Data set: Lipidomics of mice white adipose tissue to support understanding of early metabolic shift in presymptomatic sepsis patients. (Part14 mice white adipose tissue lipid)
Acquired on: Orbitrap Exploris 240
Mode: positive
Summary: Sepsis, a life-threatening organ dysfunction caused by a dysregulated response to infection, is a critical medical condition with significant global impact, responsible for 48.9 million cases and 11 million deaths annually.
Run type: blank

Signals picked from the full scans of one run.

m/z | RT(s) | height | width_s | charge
793.695 | 799 | 4.3e5 | 7 | -
813.973 | 799 | 4.3e5 | 6 | -
784.953 | 799 | 4.3e5 | 6 | 2
770.567 | 799 | 4.2e5 | 13 | 3
766.011 | 799 | 4.2e5 | 8 | -
950.908 | 799 | 4.1e5 | 5 | -
203.086 | 799 | 4.1e5 | 18 | -
843.371 | 799 | 4.1e5 | 6 | -
764.674 | 799 | 4.0e5 | 5 | -
838.616 | 799 | 3.9e5 | 15 | -
814.486 | 799 | 3.9e5 | 5 | -
870.640 | 799 | 3.9e5 | 8 | -
1184.124 | 799 | 3.8e5 | 6 | -
1183.876 | 799 | 3.8e5 | 7 | -
843.742 | 799 | 3.8e5 | 5 | -
845.373 | 799 | 3.8e5 | 7 | -
795.962 | 799 | 3.7e5 | 7 | -
783.077 | 799 | 3.5e5 | 10 | -
826.735 | 799 | 3.5e5 | 5 | -
803.260 | 799 | 3.4e5 | 5 | -
852.250 | 799 | 3.4e5 | 10 | -
864.637 | 799 | 3.4e5 | 16 | -
879.647 | 799 | 3.3e5 | 10 | -
925.964 | 799 | 3.3e5 | 6 | -
795.712 | 799 | 3.2e5 | 10 | -
881.519 | 799 | 3.2e5 | 6 | -
826.608 | 799 | 3.1e5 | 19 | -
788.693 | 799 | 3.0e5 | 7 | -
992.739 | 799 | 2.8e5 | 15 | -
809.817 | 799 | 2.8e5 | 8 | -
1169.113 | 799 | 2.6e5 | 6 | 2
975.714 | 799 | 2.4e5 | 5 | -
202.078 | 800 | 1.4e6 | 22 | -
821.354 | 800 | 7.7e5 | 6 | -
793.584 | 800 | 7.3e5 | 8 | -
828.735 | 800 | 6.8e5 | 6 | -
798.589 | 800 | 6.0e5 | 8 | -
847.122 | 800 | 5.5e5 | 8 | -
950.702 | 800 | 5.4e5 | 8 | -
762.784 | 800 | 5.4e5 | 7 | -
